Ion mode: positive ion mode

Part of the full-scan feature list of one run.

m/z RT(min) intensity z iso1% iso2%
158.005 0.14 2.5e1 - - -
102.016 0.14 1.6e1 - - -
112.961 0.15 1.6e1 - - -
158.001 0.25 1.5e1 - - -
128.954 0.30 4.2e1 - - -
145.933 0.30 2.4e1 - - -
158.004 0.30 2.2e1 - - -
158.963 0.33 7.6e1 - - -
143.960 0.33 2.6e1 - - -
102.021 0.37 1.5e1 - - -
117.939 0.38 2.3e1 - - -
158.003 0.40 2.2e1 - - -
130.972 0.42 4.7e1 - - -
145.936 0.47 2.6e1 - - -
130.970 0.48 4.4e1 - - -
158.007 0.49 2.1e1 - - -
118.947 0.50 1.5e1 - - -
143.958 0.51 2.2e1 - - -
128.955 0.60 4.2e1 - - -
128.951 0.67 2.4e1 - - -
146.168 0.69 4.7e1 - - -
354.915 0.70 3.2e1 - - -
498.878 0.71 7.4e1 - - -
754.798 0.71 6.8e1 - - -
869.762 0.71 6.8e1 - - -
582.851 0.71 6.5e1 - - -
584.853 0.71 6.3e1 - - -
583.851 0.71 6.2e1 - - -
453.870 0.71 5.5e1 - - -
557.815 0.71 5.5e1 - - -
215.913 0.71 5.3e1 - - -
256.933 0.71 5.0e1 - - -
725.826 0.71 3.8e1 - - -
867.775 0.71 3.7e1 - - -
116.990 0.71 3.6e1 - - -
786.747 0.71 3.6e1 - - -
224.900 0.71 3.6e1 - - -
985.716 0.71 3.4e1 - - -
840.780 0.71 3.4e1 - - -
470.884 0.71 3.0e1 - - -
616.818 0.71 2.8e1 - - -
468.885 0.71 2.7e1 - - -
232.918 0.71 2.5e1 - - -
186.957 0.71 2.2e1 - - -
942.707 0.71 2.1e1 - - -
651.812 0.71 1.7e1 - - -
796.743 0.71 1.6e1 - - -
110.777 0.71 1.6e1 - - -
214.910 0.72 7.9e1 - - -
451.879 0.72 7.2e1 - - -
755.796 0.72 7.1e1 - - -
255.936 0.72 6.7e1 - - -
441.849 0.72 6.6e1 - - -
756.773 0.72 5.0e1 - - -
727.797 0.72 5.0e1 1 69 -
499.865 0.72 5.0e1 - - -
680.789 0.72 4.7e1 - - -
482.821 0.72 4.1e1 - - -
115.992 0.72 3.7e1 - - -
222.905 0.72 3.6e1 - - -
900.712 0.72 2.5e1 - - -
929.721 0.72 2.4e1 - - -
329.883 0.72 1.6e1 - - -
101.029 0.72 1.5e1 - - -
555.828 0.73 6.9e1 - - -
497.881 0.73 6.1e1 - - -
585.847 0.73 5.4e1 - - -
327.883 0.73 4.2e1 - - -
701.731 0.73 4.2e1 - - -
123.045 0.73 4.2e1 - - -
151.955 0.73 2.5e1 - - -
267.923 0.73 2.3e1 - - -
942.233 0.73 1.5e1 - - -
141.964 0.74 5.2e1 - - -
152.042 0.74 3.6e1 - - -
301.884 0.74 3.5e1 - - -
637.767 0.74 2.1e1 - - -
1152.328 0.80 5.7e1 - - -
1294.257 0.80 5.7e1 - - -
298.988 0.85 4.9e1 - - -
158.918 0.85 3.0e1 - - -
177.063 0.86 4.2e1 - - -
591.002 0.89 5.8e1 - - -
157.053 0.91 2.9e1 - - -
446.164 0.92 5.8e1 - - -
1209.259 0.93 7.6e1 - - -
484.087 0.93 7.6e1 - - -
109.034 0.93 6.8e1 - - -
152.058 0.93 4.9e1 - - -
174.076 0.94 7.4e1 - - -
1032.220 0.94 7.3e1 - - -
305.129 0.94 4.0e1 - - -
493.117 0.94 3.2e1 - - -
1163.208 0.94 2.5e1 - - -
1912.390 0.94 2.5e1 - - -
1039.232 0.94 2.3e1 - - -
1049.228 0.95 7.8e1 1 44 -
712.145 0.95 6.4e1 - - -
1578.842 0.95 6.4e1 - - -
525.628 0.95 5.6e1 - - -
381.631 0.95 4.2e1 - - -
418.126 0.95 2.4e1 - - -
1399.809 0.95 2.3e1 - - -
449.140 0.95 2.0e1 - - -
414.022 0.95 1.8e1 - - -
643.124 0.96 7.9e1 - - -
462.160 0.96 7.8e1 - - -
739.110 0.96 7.5e1 - - -
576.058 0.96 5.0e1 - - -
175.113 0.96 4.6e1 - - -
541.102 0.96 4.3e1 - - -
133.064 0.96 4.1e1 - - -
738.090 0.96 7.5e1 - - -
1543.207 0.96 7.2e1 1 58 -
836.079 0.96 5.2e1 - - -
477.141 0.96 3.2e1 - - -
1529.230 0.97 2.5e1 - - -
265.015 0.97 2.0e1 - - -
623.018 0.98 7.9e1 - - -
607.052 0.98 5.6e1 - - -
776.057 0.98 4.5e1 - - -
839.072 0.98 3.0e1 - - -
949.135 0.98 1.9e1 - - -
1201.125 0.99 7.6e1 - - -
175.119 0.99 4.2e1 - - -
911.173 0.99 4.0e1 - - -
169.012 0.99 3.9e1 - - -
1186.177 1.00 2.6e1 - - -
305.123 1.00 2.4e1 - - -
845.093 1.01 1.9e1 - - -
1209.123 1.01 1.4e1 - - -
247.032 1.01 7.6e1 - - -
157.011 1.01 2.9e1 - - -
304.140 1.01 2.0e1 - - -
696.654 1.01 1.7e1 - - -
475.161 1.02 2.9e1 - - -
335.057 1.02 2.2e1 - - -
858.020 1.02 1.9e1 - - -
134.051 1.03 5.1e1 - - -
807.120 1.03 3.5e1 - - -
123.055 1.03 1.9e1 - - -
127.045 1.04 7.8e1 - - -
561.011 1.04 2.3e1 - - -
542.101 1.04 1.4e1 - - -
837.074 1.05 7.2e1 - - -
277.021 1.05 4.9e1 - - -
783.147 1.05 3.9e1 - - -
149.067 1.05 2.0e1 - - -
109.030 1.05 1.6e1 - - -
836.064 1.06 5.6e1 - - -
494.985 1.06 4.7e1 - - -
414.030 1.06 2.7e1 - - -
203.049 1.06 2.6e1 - - -
163.064 1.06 2.2e1 - - -
518.973 1.06 2.0e1 - - -
592.955 1.06 1.9e1 - - -
493.985 1.07 3.2e1 - - -
874.015 1.07 2.1e1 - - -
738.093 1.07 6.1e1 - - -
348.060 1.07 3.3e1 - - -
396.016 1.08 6.1e1 - - -
397.014 1.09 2.6e1 - - -
165.061 1.09 1.4e1 - - -
210.939 1.11 1.6e1 - - -
104.076 1.11 1.4e1 - - -
261.037 1.12 5.0e1 - - -
141.962 1.12 1.9e1 - - -
486.997 1.12 1.7e1 - - -
242.985 1.12 3.8e1 - - -
134.046 1.12 3.7e1 - - -
118.089 1.13 2.2e1 - - -
120.066 1.13 1.8e1 - - -
133.067 1.14 2.4e1 - - -
277.958 1.15 4.3e1 - - -
157.014 1.15 3.7e1 - - -
493.987 1.15 2.3e1 - - -
305.992 1.15 2.2e1 - - -
305.129 1.15 1.7e1 - - -
531.023 1.16 2.8e1 - - -
123.050 1.16 2.4e1 - - -
543.099 1.18 4.4e1 - - -
139.039 1.18 3.5e1 - - -
133.064 1.18 1.8e1 - - -
113.970 1.18 1.6e1 - - -
859.033 1.18 1.5e1 - - -
169.011 1.19 1.7e1 - - -
362.990 1.21 3.0e1 - - -
739.100 1.22 2.6e1 - - -
492.140 1.22 1.5e1 - - -
165.054 1.23 2.2e1 - - -
367.079 1.23 2.1e1 - - -
129.023 1.23 2.6e1 - - -
501.000 1.23 2.0e1 - - -
305.986 1.23 2.0e1 - - -
275.981 1.24 6.1e1 - - -
428.018 1.24 1.4e1 - - -
127.043 1.25 5.2e1 - - -
397.033 1.25 3.0e1 - - -
145.053 1.25 2.8e1 - - -
115.044 1.25 1.9e1 - - -
